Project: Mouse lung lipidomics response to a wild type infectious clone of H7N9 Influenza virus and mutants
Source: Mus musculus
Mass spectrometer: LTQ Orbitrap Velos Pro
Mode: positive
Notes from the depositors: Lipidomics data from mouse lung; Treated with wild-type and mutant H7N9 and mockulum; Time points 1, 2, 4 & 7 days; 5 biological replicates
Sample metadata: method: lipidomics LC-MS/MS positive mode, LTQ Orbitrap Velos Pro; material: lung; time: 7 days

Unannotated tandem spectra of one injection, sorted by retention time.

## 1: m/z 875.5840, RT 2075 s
mz | RA
----- | -----
858.6038 | 21
857.6869 | 70
830.6814 | 29
817.5878 | 33
815.5502 | 29
790.5444 | 35
789.7283 | 33
788.6857 | 40
787.7543 | 14
770.6455 | 26
734.6011 | 13
690.6862 | 100
552.5085 | 14
457.3184 | 13

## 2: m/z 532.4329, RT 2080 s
mz | RA
----- | -----
521.6367 | 3
487.2935 | 9
431.2318 | 31
375.1711 | 38
261.2925 | 4
243.9056 | 3
181.1951 | 3
100.1117 | 100

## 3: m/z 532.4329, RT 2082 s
mz | RA
----- | -----
515.3603 | 35
514.3732 | 27
488.2555 | 4
487.2921 | 100
474.3672 | 6
472.5104 | 10
471.5387 | 6
469.3552 | 23
444.4591 | 4
433.4222 | 66
431.3668 | 30
402.3039 | 7
375.0667 | 4
123.1066 | 5

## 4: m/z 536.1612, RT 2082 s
mz | RA
----- | -----
415.0342 | 18
359.0263 | 13
344.9743 | 36
341.0159 | 8
326.9639 | 8
299.0600 | 100
281.0495 | 76
239.0934 | 6
225.0414 | 8
223.0621 | 8
221.0828 | 13
167.0544 | 15
149.0440 | 65
147.0648 | 4

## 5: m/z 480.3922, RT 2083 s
mz | RA
----- | -----
268.2338 | 7
251.3069 | 6
184.0722 | 100
174.1478 | 23
173.8842 | 7
156.0570 | 6
135.1134 | 7
100.1117 | 54
97.1145 | 6

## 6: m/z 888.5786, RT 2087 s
mz | RA
----- | -----
871.8356 | 8
870.6818 | 31
857.6149 | 10
856.7316 | 15
829.6553 | 7
828.7397 | 7
814.5535 | 19
801.7111 | 32
800.5736 | 46
703.7306 | 100
703.0177 | 11
685.7357 | 8
456.4219 | 18
455.3567 | 38

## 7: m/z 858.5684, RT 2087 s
mz | RA
----- | -----
771.4825 | 56
673.5117 | 40
651.5303 | 18
567.4280 | 3
529.2098 | 3
487.2197 | 5
487.0056 | 3
412.1853 | 3
389.6974 | 3
341.3018 | 4
207.9966 | 100
184.0723 | 41
120.9652 | 18
110.0209 | 4

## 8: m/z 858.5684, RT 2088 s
mz | RA
----- | -----
840.5087 | 14
822.4785 | 2
802.6432 | 2
771.5577 | 35
770.6364 | 2
760.6194 | 5
673.5602 | 100
672.6161 | 3
671.5619 | 3
655.5292 | 3
651.6483 | 6
207.9810 | 2

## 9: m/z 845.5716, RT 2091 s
mz | RA
----- | -----
827.6327 | 31
782.6013 | 10
688.4919 | 10
660.7620 | 19
632.3388 | 64
576.2971 | 11
564.3738 | 100
509.3322 | 12
507.3409 | 27
506.2839 | 26
460.2504 | 10
346.1701 | 21
219.1310 | 32
217.1265 | 15

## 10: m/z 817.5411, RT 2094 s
mz | RA
----- | -----
645.4761 | 7
600.5039 | 12
505.2296 | 59
487.2209 | 17
479.2134 | 8
461.2050 | 8
433.2300 | 50
415.2221 | 11
313.2714 | 20
219.1728 | 9
195.0016 | 31
185.0753 | 11
184.0722 | 100
176.9913 | 6

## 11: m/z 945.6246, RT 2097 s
mz | RA
----- | -----
927.6063 | 49
899.6910 | 23
885.7628 | 17
871.5073 | 37
845.7351 | 16
770.6359 | 100
714.5344 | 24
685.5728 | 35
592.2367 | 60
580.3325 | 30
552.4203 | 59
524.3643 | 18
362.1655 | 30
219.1720 | 16

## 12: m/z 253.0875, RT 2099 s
mz | RA
----- | -----
236.0457 | 6
235.0972 | 100
225.1999 | 5
217.1982 | 20
210.9815 | 78
207.1556 | 12
197.0788 | 11
195.0130 | 68
192.9818 | 9
175.0681 | 5
169.0779 | 8
153.1040 | 5
151.0723 | 7
123.0683 | 6

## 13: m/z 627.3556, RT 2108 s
mz | RA
----- | -----
610.4810 | 5
609.4277 | 19
582.4863 | 5
581.3738 | 4
571.3132 | 4
569.2186 | 5
564.5414 | 6
490.7805 | 3
395.3677 | 4
341.2892 | 100
311.2237 | 3
269.2401 | 4
203.1520 | 4
194.9448 | 28

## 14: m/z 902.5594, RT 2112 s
mz | RA
----- | -----
885.8101 | 10
884.7778 | 32
844.6980 | 8
842.6942 | 20
818.6320 | 8
817.5818 | 100
815.6045 | 59
791.7209 | 9
717.5463 | 16
642.5288 | 9
603.7097 | 12
597.5992 | 22
470.4590 | 19
455.3671 | 8

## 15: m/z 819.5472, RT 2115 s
mz | RA
----- | -----
801.6099 | 23
634.6328 | 37
624.6023 | 12
602.6244 | 6
482.1563 | 6
481.2643 | 100
463.2571 | 8
459.2987 | 41
433.3424 | 19
383.4085 | 6
340.2814 | 25
339.2976 | 25
338.2807 | 18
337.2755 | 22

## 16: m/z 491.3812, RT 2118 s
mz | RA
----- | -----
482.8359 | 5
474.4490 | 6
473.4368 | 49
459.2975 | 4
447.2026 | 5
446.3455 | 100
445.4918 | 11
433.3332 | 11
431.4856 | 9
417.2922 | 6
403.0621 | 10
363.3947 | 5
307.2262 | 9
154.9904 | 6

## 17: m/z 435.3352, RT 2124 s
mz | RA
----- | -----
417.4084 | 66
322.9590 | 79
309.2352 | 31
295.2338 | 38
291.1852 | 100
290.2217 | 97
289.1992 | 47
277.2394 | 93
276.2154 | 84
275.2081 | 35
142.1112 | 65
141.0942 | 86
128.1162 | 59
127.0989 | 75

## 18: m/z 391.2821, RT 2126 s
mz | RA
----- | -----
373.2896 | 8
279.7805 | 7
279.1021 | 93
260.9826 | 23
167.0030 | 22
148.9629 | 100
113.0907 | 35

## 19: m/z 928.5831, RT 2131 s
mz | RA
----- | -----
928.5712 | 18
910.6461 | 3
883.6211 | 4
664.5031 | 7
624.4008 | 4
623.5233 | 100
287.9698 | 8
286.9200 | 39

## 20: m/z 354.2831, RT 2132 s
mz | RA
----- | -----
337.2175 | 35
336.3480 | 9
309.2354 | 5
175.0162 | 75
103.0742 | 100

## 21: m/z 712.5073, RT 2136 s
mz | RA
----- | -----
694.5428 | 28
614.4521 | 31
576.5631 | 100
456.3759 | 32
455.3922 | 22
450.3252 | 28
449.3578 | 23
393.2471 | 36
375.3469 | 26
320.3159 | 20
319.3210 | 26
301.3220 | 21
264.2585 | 24
210.9847 | 26

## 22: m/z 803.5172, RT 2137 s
mz | RA
----- | -----
803.5149 | 14
385.2716 | 18
367.2632 | 4
339.2874 | 100
311.2352 | 30
293.2245 | 19
269.2248 | 4
185.0756 | 5
184.0721 | 46
155.0094 | 11
135.1155 | 3
129.0538 | 4
109.1008 | 3
95.0849 | 4

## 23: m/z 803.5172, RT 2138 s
mz | RA
----- | -----
786.5975 | 5
785.5847 | 100
729.6309 | 4
662.6135 | 5
649.5571 | 7
618.5898 | 18
475.3344 | 13
465.1954 | 8
411.2360 | 4
385.3008 | 39
339.2904 | 66
311.2601 | 12
293.2625 | 13
184.0566 | 5

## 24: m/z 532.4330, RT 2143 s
mz | RA
----- | -----
515.3348 | 34
514.3583 | 28
497.3474 | 3
488.3492 | 4
487.2498 | 89
474.7829 | 4
472.5067 | 3
471.8551 | 4
469.2946 | 15
458.4423 | 3
451.3427 | 6
433.2909 | 100
431.2260 | 25
372.8990 | 3

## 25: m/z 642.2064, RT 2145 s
mz | RA
----- | -----
371.1001 | 4
359.0266 | 18
355.0678 | 100
350.3040 | 4
341.0150 | 11
299.0605 | 21
285.0083 | 29
281.0497 | 16
266.9970 | 6
237.0779 | 39
223.0623 | 13
221.0822 | 3
149.0442 | 5
100.1113 | 4

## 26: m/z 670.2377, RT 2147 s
mz | RA
----- | -----
464.1483 | 14
408.0857 | 13
407.0820 | 9
370.1660 | 18
369.1613 | 12
359.0265 | 14
355.0676 | 100
341.0150 | 12
299.0592 | 15
285.0079 | 20
257.0379 | 20
237.0770 | 23
223.0619 | 10
100.1117 | 12

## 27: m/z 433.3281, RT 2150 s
mz | RA
----- | -----
415.3557 | 2
320.9707 | 3
307.2037 | 26
293.1539 | 29
289.7849 | 4
289.1670 | 91
275.8666 | 4
275.1039 | 100
273.9962 | 5
148.9756 | 12
141.0934 | 79
127.0850 | 71
99.1003 | 20
85.1096 | 34

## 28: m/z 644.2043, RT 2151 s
mz | RA
----- | -----
609.1390 | 15
595.0552 | 100
579.2030 | 4
447.1326 | 19
446.1108 | 5
445.1784 | 6
373.0616 | 27
372.0882 | 13
371.0629 | 16
357.0411 | 20
356.0756 | 10
355.0269 | 13
224.9633 | 5
222.9951 | 9

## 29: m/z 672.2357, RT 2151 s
mz | RA
----- | -----
609.1281 | 27
595.1500 | 100
594.1968 | 13
579.1906 | 8
447.1003 | 38
446.0912 | 12
445.1087 | 13
373.0842 | 52
372.1183 | 21
371.0940 | 31
357.0476 | 62
356.0509 | 28
355.0832 | 35
223.0040 | 11

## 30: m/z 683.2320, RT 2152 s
mz | RA
----- | -----
665.6149 | 100
664.6982 | 38
647.4272 | 14
638.4106 | 44
637.4378 | 25
625.5681 | 35
624.5993 | 60
623.8431 | 21
619.4996 | 22
502.5741 | 31
498.4589 | 31
497.5387 | 17
489.0490 | 18
331.3328 | 15

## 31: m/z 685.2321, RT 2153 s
mz | RA
----- | -----
667.5059 | 11
666.7288 | 7
629.3608 | 9
625.3822 | 5
621.5375 | 3
579.9739 | 3
449.2902 | 4
430.0746 | 100
429.0861 | 51
356.1018 | 11
355.0197 | 12
342.0500 | 10
341.0998 | 7
281.1133 | 4

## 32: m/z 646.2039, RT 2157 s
mz | RA
----- | -----
611.2208 | 17
597.0573 | 100
581.1205 | 5
449.1047 | 14
448.1615 | 5
447.2062 | 9
375.0632 | 17
374.1066 | 10
373.1559 | 20
372.1129 | 6
359.0570 | 10
358.1325 | 9
357.0687 | 17
225.1246 | 5

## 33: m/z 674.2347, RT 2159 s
mz | RA
----- | -----
611.2798 | 19
597.0529 | 100
581.2007 | 13
449.1599 | 21
448.1408 | 11
447.2313 | 15
375.1383 | 19
374.1329 | 15
373.1125 | 27
359.0535 | 25
358.0795 | 19
357.0878 | 45
356.1672 | 12
355.0912 | 11

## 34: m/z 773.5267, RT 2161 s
mz | RA
----- | -----
756.5431 | 19
755.5389 | 100
737.6855 | 31
714.5741 | 17
713.5043 | 9
675.6438 | 31
632.7089 | 16
601.6631 | 23
555.3419 | 10
391.2501 | 13
384.2080 | 8
339.2156 | 78
337.2473 | 80
183.9628 | 43

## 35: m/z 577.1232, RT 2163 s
mz | RA
----- | -----
560.4169 | 45
559.5229 | 100
558.5790 | 57
519.3765 | 16
517.4457 | 19
503.5143 | 13
489.2026 | 35
415.0643 | 37
355.1304 | 72
320.2668 | 16
281.0886 | 13
265.3123 | 34
239.2039 | 21
221.1104 | 55

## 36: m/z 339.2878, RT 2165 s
mz | RA
----- | -----
322.2734 | 21
321.2741 | 100
265.2910 | 85
247.2689 | 48
191.1672 | 8
177.1666 | 8
163.2034 | 8
151.0866 | 9
149.0997 | 15
135.0671 | 25
121.1492 | 15
111.0477 | 11
109.0700 | 12
81.1101 | 11

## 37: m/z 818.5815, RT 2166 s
mz | RA
----- | -----
800.5872 | 5
755.4781 | 3
737.5315 | 5
646.5383 | 13
645.5916 | 4
633.6196 | 16
624.5712 | 2
623.5422 | 100
464.1941 | 3
463.2032 | 9
462.1701 | 2
461.2082 | 7
339.2584 | 26
337.2174 | 25

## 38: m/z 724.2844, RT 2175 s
mz | RA
----- | -----
707.5078 | 31
706.5566 | 100
705.6362 | 24
679.5101 | 47
665.5648 | 28
661.5524 | 36
625.5356 | 21
583.6752 | 22
539.5870 | 27
366.3402 | 25
365.3000 | 55
364.2983 | 94
361.3325 | 32
360.3234 | 21

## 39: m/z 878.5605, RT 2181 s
mz | RA
----- | -----
861.6624 | 34
860.5885 | 61
820.6582 | 100
819.4788 | 27
818.4250 | 18
815.5851 | 28
797.7543 | 10
791.5376 | 45
732.5497 | 9
693.4943 | 51
671.5173 | 10
599.4554 | 11
577.5619 | 15
573.8820 | 11

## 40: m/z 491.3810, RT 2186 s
mz | RA
----- | -----
474.4803 | 3
473.4313 | 14
447.1780 | 3
446.3300 | 100
445.3360 | 10
431.2966 | 3
429.2852 | 2
417.3627 | 2
308.2671 | 3

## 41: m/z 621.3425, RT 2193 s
mz | RA
----- | -----
603.4880 | 3
565.2968 | 33
509.2200 | 6
433.2733 | 4
416.0559 | 5
415.1967 | 100
351.2080 | 4
337.2025 | 16
295.1422 | 3
281.1101 | 5
239.0684 | 16
229.0390 | 9
225.0160 | 16
161.0304 | 5

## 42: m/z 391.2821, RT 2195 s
mz | RA
----- | -----
373.3264 | 11
279.1099 | 100
261.0777 | 25
260.1508 | 4
166.9452 | 22
148.9248 | 99
113.0973 | 33

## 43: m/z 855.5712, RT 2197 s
mz | RA
----- | -----
837.6520 | 69
823.6031 | 18
795.6459 | 14
781.5013 | 62
679.5186 | 22
670.6392 | 100
625.5896 | 13
624.6392 | 15
611.5945 | 15
599.2815 | 19
595.5067 | 13
550.6272 | 24
545.3092 | 19
543.3320 | 13

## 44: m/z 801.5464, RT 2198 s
mz | RA
----- | -----
784.5568 | 28
783.8656 | 14
782.6295 | 3
728.4403 | 9
672.3318 | 2
560.2518 | 4
219.1040 | 100
203.1306 | 5
184.0332 | 3

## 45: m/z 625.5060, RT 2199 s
mz | RA
----- | -----
369.2517 | 16
368.2764 | 32
367.3255 | 18
315.2360 | 26
314.2484 | 100
313.2738 | 92
240.1929 | 16
239.1791 | 26
213.0992 | 17
201.0948 | 15
199.1001 | 17
197.0663 | 14
185.0751 | 14
143.0256 | 17

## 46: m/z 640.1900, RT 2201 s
mz | RA
----- | -----
623.5067 | 9
622.4727 | 24
621.5671 | 8
595.0333 | 80
583.2985 | 35
582.3688 | 7
577.6147 | 10
455.4073 | 10
372.9421 | 12
371.0519 | 13
355.0633 | 34
299.0096 | 38
297.0158 | 78
280.9901 | 100

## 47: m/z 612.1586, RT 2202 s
mz | RA
----- | -----
417.0322 | 11
402.9846 | 17
357.0656 | 100
356.0691 | 41
355.0678 | 53
301.0576 | 11
299.0599 | 16
287.0051 | 23
285.0080 | 28
281.0507 | 15
239.0942 | 13
221.0832 | 31
149.0440 | 25
100.1120 | 13

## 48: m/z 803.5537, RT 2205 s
mz | RA
----- | -----
623.4641 | 4
573.1091 | 4
539.8426 | 3
300.9202 | 3
220.1763 | 39
219.1731 | 67
198.9705 | 4
185.0760 | 12
184.0722 | 100
178.9117 | 3

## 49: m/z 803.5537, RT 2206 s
mz | RA
----- | -----
786.5442 | 57
785.7583 | 28
784.5553 | 6
730.2872 | 15
618.4967 | 9
617.3202 | 3
562.4457 | 3
561.4376 | 3
221.0676 | 22
220.1079 | 86
219.1337 | 100
204.0572 | 5
203.0761 | 7
183.9832 | 5

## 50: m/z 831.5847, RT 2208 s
mz | RA
----- | -----
813.6721 | 16
812.8351 | 9
771.5737 | 6
690.4332 | 5
659.5964 | 5
646.5863 | 18
645.5982 | 5
637.5265 | 8
283.0387 | 5
221.0614 | 12
220.0872 | 59
219.1208 | 100
204.0549 | 7
203.0310 | 7

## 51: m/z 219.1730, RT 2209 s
mz | RA
----- | -----
203.0976 | 93
202.1399 | 17
201.1779 | 100
177.9975 | 17
177.1174 | 21
175.1050 | 14
163.0815 | 42
161.1175 | 16
160.0470 | 15
149.1714 | 25
145.1839 | 43
135.1575 | 12
132.0304 | 10
87.0789 | 12

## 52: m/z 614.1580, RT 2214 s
mz | RA
----- | -----
597.3513 | 100
596.7076 | 71
595.5971 | 20
551.4395 | 23
533.5089 | 12
359.1132 | 17
358.0585 | 19
357.0580 | 41
356.2961 | 11
355.0689 | 12
299.0901 | 27
297.0773 | 19
282.9952 | 22
280.9558 | 28

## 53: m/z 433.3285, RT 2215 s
mz | RA
----- | -----
415.4694 | 2
323.0795 | 3
320.9244 | 6
307.1785 | 17
293.1614 | 14
289.0955 | 100
275.8513 | 2
275.0774 | 100
148.9701 | 25
141.0591 | 51
127.0720 | 42
99.1145 | 11
85.1132 | 23

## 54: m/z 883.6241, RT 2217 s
mz | RA
----- | -----
623.4899 | 14
622.4927 | 4
601.5108 | 10
600.4944 | 4
445.2850 | 4
367.2613 | 10
314.2750 | 8
313.2725 | 16
311.2353 | 6
293.2256 | 4
285.0227 | 18
284.0204 | 32
283.0174 | 100
100.1116 | 32

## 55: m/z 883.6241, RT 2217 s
mz | RA
----- | -----
865.6147 | 5
698.4496 | 8
624.5981 | 6
623.5676 | 100
622.6458 | 15
621.5404 | 12
601.5907 | 5
367.2684 | 5
313.2732 | 4
285.0465 | 2
284.0377 | 3
283.0862 | 14

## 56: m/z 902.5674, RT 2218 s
mz | RA
----- | -----
884.7125 | 28
844.5476 | 100
842.5264 | 11
839.5072 | 6
642.5382 | 13
639.6426 | 9
623.5972 | 10
603.6484 | 10
599.4977 | 10
597.4976 | 7
470.4388 | 13
469.4889 | 6
456.2970 | 9
286.9235 | 100

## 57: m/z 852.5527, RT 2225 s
mz | RA
----- | -----
835.6844 | 8
834.7496 | 61
794.5526 | 100
765.5168 | 20
751.5941 | 7
680.6927 | 10
667.6140 | 40
653.6146 | 9
623.6937 | 8
591.6808 | 8
524.2802 | 7
523.4323 | 8
385.2515 | 9
222.0212 | 8

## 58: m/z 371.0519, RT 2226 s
mz | RA
----- | -----
355.0487 | 38
353.0724 | 28
328.9731 | 100
325.2997 | 4
313.1138 | 3
311.0381 | 9
294.9303 | 13
269.0050 | 3
268.3196 | 3
259.1255 | 34
241.0575 | 15
194.9829 | 20
146.9948 | 9
129.0660 | 10

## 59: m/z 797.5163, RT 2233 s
mz | RA
----- | -----
369.2681 | 7
368.2607 | 12
367.2608 | 7
361.1852 | 14
315.2766 | 7
314.2747 | 20
313.2704 | 19
312.2381 | 14
311.2346 | 12
219.1737 | 9
204.1733 | 7
185.0757 | 8
184.0720 | 100
124.9988 | 5

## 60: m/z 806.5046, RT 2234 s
mz | RA
----- | -----
806.5026 | 100
588.3371 | 18
370.1716 | 25
241.1548 | 5
219.1728 | 5
184.0721 | 44
152.0057 | 7
124.9992 | 1

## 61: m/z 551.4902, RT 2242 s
mz | RA
----- | -----
476.4936 | 13
314.2617 | 21
313.2562 | 14
240.2162 | 44
239.2057 | 79
238.2164 | 100
237.1938 | 91
221.2653 | 13
220.1647 | 28
219.1978 | 29
137.0554 | 16
136.0340 | 13
135.0396 | 22
123.0717 | 15

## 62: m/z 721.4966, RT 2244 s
mz | RA
----- | -----
704.6091 | 21
703.7028 | 100
676.7670 | 14
663.7423 | 17
662.5620 | 30
661.5392 | 15
623.6871 | 16
622.4082 | 48
595.6891 | 52
549.6346 | 31
536.5110 | 17
461.4765 | 15
185.0278 | 19
184.0143 | 89

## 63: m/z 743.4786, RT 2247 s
mz | RA
----- | -----
725.5856 | 3
589.5942 | 8
572.4161 | 2
571.5464 | 100
549.5471 | 66
525.4005 | 2
487.3099 | 4
413.3087 | 2
194.9615 | 86

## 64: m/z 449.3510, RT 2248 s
mz | RA
----- | -----
431.3318 | 24
313.3150 | 32
309.1508 | 100
308.1723 | 82
307.1699 | 17
291.1031 | 69
290.1444 | 67
289.1414 | 28
143.0512 | 20
142.0742 | 67
141.0673 | 93
100.0688 | 10
99.0962 | 22
86.0439 | 13

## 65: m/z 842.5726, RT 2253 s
mz | RA
----- | -----
824.6862 | 16
782.6100 | 6
779.5366 | 6
761.6687 | 5
671.5460 | 20
657.6859 | 100
656.8136 | 15
655.7541 | 5
626.5233 | 3
625.6025 | 93
624.5895 | 32
623.5552 | 10
603.6782 | 7
549.5716 | 32

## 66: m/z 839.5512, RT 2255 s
mz | RA
----- | -----
821.9004 | 9
781.6074 | 2
780.7211 | 2
779.7051 | 3
663.6576 | 3
655.6200 | 2
654.6118 | 100
653.6333 | 11
652.7966 | 3
583.3641 | 3
198.9929 | 6

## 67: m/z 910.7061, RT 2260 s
mz | RA
----- | -----
893.6532 | 32
892.5878 | 34
852.7589 | 16
829.6965 | 11
765.5903 | 22
725.6888 | 43
651.6925 | 9
650.6045 | 100
649.6887 | 43
648.5950 | 35
624.5516 | 9
575.6239 | 18
284.0329 | 14
283.0700 | 20

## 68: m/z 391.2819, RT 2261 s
mz | RA
----- | -----
373.3992 | 8
279.0930 | 89
261.1884 | 20
166.9801 | 21
148.9773 | 100
113.0629 | 35

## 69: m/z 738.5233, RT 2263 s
mz | RA
----- | -----
720.6619 | 63
693.5698 | 23
675.6376 | 24
602.5652 | 100
597.5459 | 28
584.3833 | 31
566.6091 | 28
475.3026 | 24
456.3137 | 21
401.3005 | 21
375.3880 | 25
302.2790 | 24
210.9796 | 20
184.0405 | 20

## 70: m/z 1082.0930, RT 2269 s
mz | RA
----- | -----
1065.8831 | 4
1065.0791 | 100
1064.1180 | 11
601.1614 | 44
574.0438 | 2
573.0885 | 11
448.1025 | 2

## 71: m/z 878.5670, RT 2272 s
mz | RA
----- | -----
861.7104 | 11
860.7382 | 31
846.8336 | 4
821.7529 | 3
820.6270 | 100
819.9888 | 5
791.6624 | 10
693.4995 | 14
625.7150 | 5
618.6333 | 4
494.4119 | 4
385.3627 | 6
287.0536 | 5
184.0204 | 4

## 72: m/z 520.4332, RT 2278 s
mz | RA
----- | -----
504.1319 | 12
503.3920 | 74
502.5292 | 100
501.7285 | 26
475.4443 | 82
474.8389 | 16
462.1092 | 10
460.2485 | 15
457.3461 | 20
447.4048 | 23
439.2519 | 19
430.0882 | 10
155.1341 | 10
122.9477 | 9

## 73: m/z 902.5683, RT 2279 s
mz | RA
----- | -----
885.3781 | 22
884.6089 | 100
866.6434 | 29
817.5549 | 29
815.6238 | 31
717.5857 | 41
642.5334 | 32
623.6746 | 88
620.4207 | 22
470.3859 | 98
469.4271 | 89
456.3731 | 99
455.3332 | 85
286.9091 | 75

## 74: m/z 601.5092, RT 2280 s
mz | RA
----- | -----
527.6020 | 5
344.2997 | 3
321.2554 | 3
319.2346 | 9
315.2488 | 54
314.2628 | 100
313.2649 | 71
271.1864 | 3
270.2229 | 8
269.1877 | 5
265.1979 | 10
263.2021 | 10
204.1479 | 3
203.1117 | 5

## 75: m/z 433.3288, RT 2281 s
mz | RA
----- | -----
415.3295 | 4
322.9401 | 10
320.9157 | 10
307.1973 | 11
293.1537 | 14
289.1154 | 87
275.0752 | 100
148.9632 | 47
141.0506 | 50
127.0650 | 38
99.0728 | 11
85.1130 | 19

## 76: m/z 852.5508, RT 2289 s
mz | RA
----- | -----
835.7197 | 4
834.7236 | 23
822.4707 | 3
807.7614 | 3
806.9521 | 3
765.5386 | 12
754.6604 | 3
667.5619 | 21
653.5939 | 6
608.5433 | 8
588.4000 | 3
568.5127 | 3
542.3232 | 3
183.9693 | 100

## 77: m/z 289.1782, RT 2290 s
mz | RA
----- | -----
272.2568 | 14
271.2412 | 100
261.3121 | 8
247.2682 | 6
244.2538 | 8
231.1373 | 6
229.1463 | 8
205.2531 | 9
187.2228 | 10
151.0962 | 5
148.1110 | 7
127.1059 | 6
107.0889 | 10
106.0762 | 42

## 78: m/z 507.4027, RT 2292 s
mz | RA
----- | -----
491.1873 | 6
490.4813 | 13
489.4585 | 100
471.5057 | 14
462.3695 | 83
461.3856 | 20
448.3721 | 24
447.4465 | 11
444.3394 | 7
349.3542 | 6
253.0604 | 5
225.0679 | 6
156.1940 | 11
155.1156 | 23

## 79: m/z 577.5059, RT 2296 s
mz | RA
----- | -----
521.5303 | 17
503.4747 | 28
502.4944 | 20
321.2403 | 52
320.2222 | 100
319.2434 | 67
265.1588 | 50
264.1728 | 92
263.1897 | 77
246.2074 | 19
240.1808 | 48
239.1825 | 62
237.1487 | 18
163.0787 | 22

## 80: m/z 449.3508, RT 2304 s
mz | RA
----- | -----
433.2584 | 3
431.4201 | 6
313.2814 | 45
309.1561 | 50
308.1706 | 41
307.2289 | 8
291.1271 | 100
290.1479 | 85
289.1379 | 50
148.9997 | 4
143.1073 | 21
142.0786 | 76
141.0329 | 88
99.1138 | 24

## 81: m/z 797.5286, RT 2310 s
mz | RA
----- | -----
625.5142 | 17
602.5187 | 7
387.2872 | 6
369.2772 | 31
329.2460 | 2
313.2724 | 19
313.2509 | 17
295.2404 | 5
215.1800 | 2
199.1473 | 3
185.0759 | 11
184.0723 | 100
121.1007 | 2
95.0853 | 3

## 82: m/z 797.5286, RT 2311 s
mz | RA
----- | -----
779.6731 | 5
643.7148 | 2
626.5643 | 2
625.5996 | 100
602.5754 | 11
601.5692 | 2
369.2858 | 10
313.2778 | 4
184.0155 | 5

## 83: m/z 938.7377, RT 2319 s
mz | RA
----- | -----
921.8447 | 48
920.7297 | 100
880.7673 | 28
879.6968 | 20
878.7227 | 14
822.2621 | 22
792.4974 | 15
697.5747 | 18
675.6605 | 29
664.1769 | 17
655.4658 | 17
604.0241 | 16
496.4346 | 18
454.5180 | 18

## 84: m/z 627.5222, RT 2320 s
mz | RA
----- | -----
609.5343 | 11
370.3499 | 10
369.3867 | 7
341.3150 | 100
340.3010 | 69
339.2656 | 38
314.3827 | 12
313.2395 | 10
269.2109 | 9
240.2458 | 6
239.2632 | 5
214.1187 | 5
171.1539 | 5
159.0534 | 5

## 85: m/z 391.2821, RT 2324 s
mz | RA
----- | -----
373.3503 | 6
279.1660 | 97
261.2731 | 15
166.9929 | 18
148.9745 | 100
113.0668 | 31

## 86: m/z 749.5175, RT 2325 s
mz | RA
----- | -----
731.5703 | 74
690.6903 | 14
608.7609 | 26
577.5327 | 41
576.6550 | 14
575.5745 | 15
564.6725 | 13
391.3786 | 17
390.3569 | 19
365.3003 | 16
364.3315 | 16
360.3827 | 12
185.0999 | 13
184.0325 | 100

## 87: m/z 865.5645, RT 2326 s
mz | RA
----- | -----
848.7476 | 24
847.5852 | 100
833.5955 | 31
820.6737 | 16
807.8104 | 25
778.8041 | 30
693.6844 | 28
680.7026 | 68
652.5486 | 14
625.5100 | 20
602.5602 | 24
576.5207 | 25
565.2943 | 15
322.4007 | 13

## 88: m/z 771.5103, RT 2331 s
mz | RA
----- | -----
753.5535 | 6
617.6077 | 3
600.5503 | 11
599.5742 | 100
598.6127 | 10
597.6754 | 7
577.5428 | 16
576.6194 | 4
575.5776 | 3
459.2333 | 4
433.3053 | 3
196.9429 | 3
195.9798 | 3
194.9584 | 19

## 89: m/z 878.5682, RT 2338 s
mz | RA
----- | -----
861.7301 | 27
860.8262 | 74
860.2133 | 20
846.7655 | 21
842.6627 | 20
818.4996 | 19
815.8748 | 22
780.6749 | 12
693.6904 | 71
679.6743 | 13
634.6542 | 32
599.6682 | 47
577.5649 | 15
575.5402 | 100

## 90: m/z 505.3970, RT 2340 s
mz | RA
----- | -----
496.9497 | 8
488.3748 | 30
487.5055 | 56
460.1632 | 100
447.4377 | 8
442.2609 | 8
365.2889 | 12
343.0341 | 7
311.2277 | 16
295.3665 | 9
283.1293 | 7
282.0207 | 13
281.1470 | 11
206.9941 | 14

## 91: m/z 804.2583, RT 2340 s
mz | RA
----- | -----
785.6244 | 24
741.1622 | 55
619.6262 | 12
519.1686 | 18
503.0733 | 100
445.1136 | 39
429.0562 | 50
419.3084 | 14
418.2746 | 15
371.0618 | 48
355.0438 | 37
341.0372 | 14
296.9947 | 14
281.0032 | 37
